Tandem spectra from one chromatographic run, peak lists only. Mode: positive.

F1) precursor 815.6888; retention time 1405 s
# peak_mz	INTENSITY
797.6349	298
186.0364	82
185.0073	268
184.0049	999

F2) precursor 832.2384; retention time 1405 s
# peak_mz	INTENSITY
630.6201	30
612.6086	55
429.0887	61
418.9960	42
415.0372	254
400.9849	133
359.0290	193
355.0704	999
344.9772	80
341.0181	253
326.9663	52
299.0620	333
285.0100	208
281.0515	448
266.9994	96
239.0953	148
225.0433	169
221.0846	460
207.0327	50
167.0557	45
149.0450	330
147.0657	77

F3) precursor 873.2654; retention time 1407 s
# peak_mz	INTENSITY
856.1158	119
854.6341	68
852.6198	60
843.6466	144
843.0393	108
835.6467	40
826.5596	95
815.8115	85
814.5687	689
813.4851	999
799.5163	30
795.7687	44
788.6674	37
759.6773	63
711.7372	76
710.6858	108
690.5456	150
689.6734	198
637.3612	53
574.5526	42
573.4305	35
558.3688	51
538.3540	55
355.2559	39
307.2479	33
250.1919	59

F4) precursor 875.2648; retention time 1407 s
# peak_mz	INTENSITY
856.6899	51
844.7512	144
836.8033	72
835.7943	246
828.8682	33
816.5347	399
815.6097	999
814.7299	58
692.5624	72
691.5662	61
670.7454	68
578.2808	67

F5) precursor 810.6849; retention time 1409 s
# peak_mz	INTENSITY
751.5817	483
750.5786	360
627.5889	999
626.5850	857
184.0736	463
146.9820	229

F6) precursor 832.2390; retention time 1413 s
# peak_mz	INTENSITY
630.6213	45
612.6095	79
429.0901	67
418.9942	31
415.0376	244
400.9850	115
359.0290	195
355.0705	999
344.9772	95
341.0181	248
326.9654	49
299.0621	335
285.0101	221
281.0515	449
266.9995	90
239.0953	164
225.0432	166
221.0846	455
207.0328	49
184.0736	158
167.0559	34
149.0451	347
147.0658	76

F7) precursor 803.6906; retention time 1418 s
# peak_mz	INTENSITY
785.6019	199
784.5647	139
679.6556	34
678.5120	42
185.9636	56
184.9520	246
183.9757	999

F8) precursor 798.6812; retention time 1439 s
# peak_mz	INTENSITY
780.6204	999
739.5751	53
636.6017	45
618.5745	274

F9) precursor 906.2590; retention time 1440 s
# peak_mz	INTENSITY
489.0558	30
475.0040	57
429.0891	309
418.9958	59
415.0375	196
400.9850	190
359.0291	615
355.0706	999
344.9768	80
341.0181	757
326.9663	52
324.9873	33
299.0622	366
295.1033	44
285.0101	269
281.0515	475
266.9994	124
239.0954	217
225.0433	357
221.0847	653
209.0119	32
207.0327	109
185.0772	93
184.0737	794
167.0556	57
149.0451	440
147.0658	109
124.9997	36

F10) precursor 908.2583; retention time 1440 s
# peak_mz	INTENSITY
431.0877	217
430.0902	154
429.0890	251
415.0380	147
400.9844	151
361.0266	361
360.0300	315
359.0291	673
357.0684	517
356.0713	467
355.0707	982
343.0161	467
342.0188	329
341.0182	849
299.0623	489
285.0099	357
283.0491	170
282.0519	195
281.0516	614
266.9993	152
239.0954	324
225.0433	599
223.0811	185
222.0853	257
221.0847	999
207.0326	165
149.0451	779
147.0659	202

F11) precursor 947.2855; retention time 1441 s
# peak_mz	INTENSITY
938.8169	219
930.8156	455
929.7803	722
928.7600	793
917.6744	350
911.6525	387
910.8594	487
902.7015	272
900.8752	352
888.5015	515
887.5695	569
886.3104	823
884.6458	640
883.6371	999
865.8649	254
839.6242	290
823.6310	419
804.2004	355
781.5079	276
733.5198	343
689.5142	371
654.5788	269
627.7260	336
602.6366	238
601.3091	311
572.4991	279
548.4523	349
547.5295	231

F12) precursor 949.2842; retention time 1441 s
# peak_mz	INTENSITY
940.5675	268
932.7294	204
931.6641	999
930.8191	161
923.6522	330
912.6187	241
902.1052	224
891.6701	145
890.5425	197
889.9154	428
888.2822	146
886.7563	168
878.6042	199
863.6909	171
829.5924	253
825.8523	150
770.1278	564
695.4909	178
581.4015	150
580.5024	202
579.5694	219
576.2706	264
549.2933	201
518.1918	243
517.4081	198
373.2579	154
355.2651	158
285.1555	208

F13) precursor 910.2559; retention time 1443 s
# peak_mz	INTENSITY
431.0873	354
402.9828	232
361.0263	696
360.0293	396
359.0312	403
358.0701	343
357.0684	999
356.0700	652
355.0699	787
344.0172	294
343.0160	758
342.0191	531
341.0178	691
301.0587	348
299.0618	394
287.0075	279
285.0095	290
283.0487	417
282.0523	266
281.0516	552
239.0953	300
227.0397	231
225.0435	502
223.0804	544
222.0855	373
221.0842	836
151.0417	210
149.0449	812

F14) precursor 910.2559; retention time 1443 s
# peak_mz	INTENSITY
893.1176	81
825.6620	41
824.7247	70
505.0529	71
433.0939	362
432.0333	430
431.0197	999
430.0534	391
429.0983	415
360.0548	68
359.0101	106
358.0401	178
357.0311	504
356.0092	251
355.0060	257
345.0458	89
344.0182	101
343.0312	256
341.9873	141
341.0288	156
325.0408	41
295.3029	39
283.0452	93
282.0293	64
281.0605	87
269.0294	90
266.9335	61
221.0398	49

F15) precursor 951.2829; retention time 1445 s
# peak_mz	INTENSITY
933.6531	586
932.8047	146
918.6409	93
915.7335	306
911.6260	156
905.9390	188
899.8193	86
895.8556	72
892.6093	506
891.5505	999
884.2618	89
866.7568	313
859.4604	70
821.1657	87
794.1983	116
670.9254	86
669.6956	229
617.6119	93
613.4799	124
585.3223	120
572.6735	70
549.5338	112
548.5358	863
546.3666	100
527.1262	85
479.5633	157
478.3745	148
233.0323	107

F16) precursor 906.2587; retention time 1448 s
# peak_mz	INTENSITY
475.0021	38
429.0888	232
418.9953	37
415.0367	115
400.9846	135
359.0291	442
355.0704	691
344.9775	43
341.0178	531
326.9653	50
299.0622	259
295.1048	33
285.0099	186
281.0516	336
266.9993	102
239.0954	169
225.0432	255
221.0846	495
207.0325	65
185.0771	115
184.0736	999
167.0555	37
149.0450	312
147.0658	89
124.9999	39

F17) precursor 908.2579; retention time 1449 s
# peak_mz	INTENSITY
431.0896	149
429.0887	236
415.0375	140
402.9808	133
361.0258	217
360.0303	262
359.0290	580
357.0691	431
356.0698	458
355.0708	999
343.0168	370
342.0197	313
341.0179	666
301.0585	189
300.0632	143
299.0620	366
285.0108	289
283.0491	158
282.0525	121
281.0514	513
266.9998	131
239.0958	263
225.0431	573
222.0862	215
221.0847	841
184.0741	245
149.0451	748
147.0657	150

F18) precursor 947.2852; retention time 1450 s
# peak_mz	INTENSITY
929.8818	999
928.5951	530
926.7155	235
911.5281	629
908.5448	221
902.7455	295
900.9861	283
888.4880	453
887.6584	682
884.4396	554
865.5717	425
864.7509	612
861.5449	624
856.9595	307
837.6330	258
833.5126	257
823.5012	295
821.5601	251
805.6996	472
796.2355	406
764.4893	366
716.4641	221
709.5076	320
703.6130	337
659.0236	214
623.1521	205
574.4827	515
548.3860	316

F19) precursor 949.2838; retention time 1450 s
# peak_mz	INTENSITY
939.6868	75
932.6606	61
931.8685	86
930.8337	126
919.7800	131
918.7482	75
915.3333	68
911.6145	73
889.6268	227
888.6735	230
886.7825	162
873.7289	104
871.8780	61
868.5030	74
864.6785	752
863.8672	999
863.1928	116
844.8105	81
837.7653	114
780.5507	82
653.6871	85
643.9255	78
632.7906	82
603.5654	150
590.5300	68
549.4590	64
530.4446	154
463.2917	76

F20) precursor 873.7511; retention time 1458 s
# peak_mz	INTENSITY
856.0543	999
855.0091	153
839.6827	136
838.7330	299
837.6398	217
834.6561	115
815.5983	822
814.5762	279
813.7668	286
812.5207	110
771.4531	123
711.7843	132
691.4015	247
690.3589	832
672.7946	106
636.4764	130
635.2726	403
634.4711	115
617.4708	272
615.4751	348
599.3893	178
590.4545	202
588.5577	108
556.4105	108
554.4376	127
309.3302	113
297.0316	110
184.1277	184

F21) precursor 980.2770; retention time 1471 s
# peak_mz	INTENSITY
503.1076	43
475.0032	81
460.9545	31
429.0891	260
418.9967	55
415.0372	488
400.9846	202
359.0289	739
355.0703	900
344.9766	212
341.0179	959
326.9655	133
324.9866	53
299.0620	799
295.1034	55
285.0100	364
283.0309	34
281.0514	999
266.9996	136
239.0951	318
225.0433	583
221.0846	987
209.0118	49
207.0325	176
167.0557	123
149.0450	802
147.0657	191

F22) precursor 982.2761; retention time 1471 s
# peak_mz	INTENSITY
429.0883	183
417.0345	255
416.0374	163
415.0372	305
361.0258	237
360.0296	248
359.0291	617
357.0672	306
356.0704	295
355.0704	631
344.9772	141
343.0172	299
342.0183	315
341.0177	700
301.0607	155
300.0624	217
299.0618	746
285.0096	314
283.0483	257
282.0515	286
281.0514	883
239.0951	320
225.0430	605
222.0846	205
221.0846	852
207.0318	134
149.0449	999
147.0659	249

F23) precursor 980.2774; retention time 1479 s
# peak_mz	INTENSITY
866.4738	41
600.0049	33
594.4490	35
475.0058	63
429.0889	242
415.0372	487
400.9859	162
373.0833	33
359.0288	688
355.0703	912
344.9775	210
341.0179	833
326.9663	96
324.9864	42
299.0620	699
295.1037	39
285.0095	301
281.0515	999
266.9989	140
239.0954	267
225.0433	573
221.0847	854
207.0330	138
177.0501	33
167.0555	63
149.0449	749
147.0656	178
125.9106	33

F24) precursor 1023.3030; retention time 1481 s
# peak_mz	INTENSITY
1020.4386	344
1006.9674	535
1006.0295	664
1005.3296	999
994.6487	704
987.6908	370
984.6025	340
980.2341	503
964.9515	432
963.6145	936
962.9802	460
960.4452	752
939.8936	330
936.7599	328
917.6434	448
910.4433	271
874.3013	479
862.7787	416
853.5424	344
851.6916	333
843.5552	577
776.6137	517
645.6078	283
635.5666	490
466.4165	299
433.3682	337
397.1765	387
358.2093	366

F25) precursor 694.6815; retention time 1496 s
# peak_mz	INTENSITY
685.0864	36
677.3812	240
676.5527	999
663.4438	47
659.5294	95
658.6090	82
637.5330	34
636.5474	201
635.4451	40
634.6418	63
618.5426	243
610.0003	30
570.5053	42
395.3690	47
311.3115	68
309.2739	92

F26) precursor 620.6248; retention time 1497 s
# peak_mz	INTENSITY
602.5646	796
601.5791	999
590.5821	101
589.5917	150
355.3452	55
354.3476	50
283.2466	61
282.2310	70
266.2274	172
265.2278	582
264.2247	544
252.2205	39
251.2103	97
250.2128	106

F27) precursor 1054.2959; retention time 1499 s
# peak_mz	INTENSITY
475.0041	60
460.9505	38
429.0884	118
418.9960	57
415.0373	363
400.9849	215
359.0290	450
355.0704	999
344.9770	168
341.0179	612
326.9663	110
324.9873	54
299.0620	644
295.1034	34
285.0099	377
283.0309	43
281.0514	825
266.9991	176
265.0205	30
239.0953	276
225.0432	515
221.0846	806
209.0115	61
207.0326	170
167.0556	95
149.0450	648
147.0658	160

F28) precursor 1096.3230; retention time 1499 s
# peak_mz	INTENSITY
1079.5956	999
1078.6282	979
1075.9457	191
1074.6740	644
1066.4647	179
1061.7952	200
1054.2018	244
1050.6798	652
1038.8123	247
1037.6837	566
1035.8560	251
1034.5649	980
1024.2496	383
1010.2205	277
991.7903	482
965.8524	332
947.7791	422
910.6095	277
830.6487	339
828.5197	313
765.3610	217
664.5093	330
627.5261	189
547.3157	460
537.2778	217
485.2131	156
458.2701	162
270.3387	193

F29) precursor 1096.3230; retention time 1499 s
# peak_mz	INTENSITY
1078.7819	999
1077.8765	747
1075.8021	458
1060.7133	284
1037.6779	337
1036.9512	162
1035.6179	292
1033.9452	252
1022.1484	538
1014.6411	259
1011.4023	269
1002.8990	202
975.6454	422
966.1212	432
867.9678	348
843.1727	198
842.5676	452
814.6441	334
813.2380	465
791.7278	301
786.7995	289
786.1138	174
707.5446	238
636.2776	225
602.6869	235
481.5433	425
431.3198	307
430.3589	571

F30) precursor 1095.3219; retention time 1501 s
# peak_mz	INTENSITY
1077.9602	999
1076.6489	184
1074.7827	725
1069.3877	153
1067.1418	130
1063.0498	212
1059.1567	366
1052.4948	154
1021.0381	117
1010.6896	256
990.1233	92
870.6141	120
814.5715	185
813.7020	740
790.6454	341
786.4936	339
785.4815	537
757.3159	185
751.3818	101
750.7141	136
729.7061	176
652.7803	89
609.6608	90
603.4488	119
556.3896	141
465.5198	240
430.2926	204
402.3605	178

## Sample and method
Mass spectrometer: LTQ Velos ETD
Sample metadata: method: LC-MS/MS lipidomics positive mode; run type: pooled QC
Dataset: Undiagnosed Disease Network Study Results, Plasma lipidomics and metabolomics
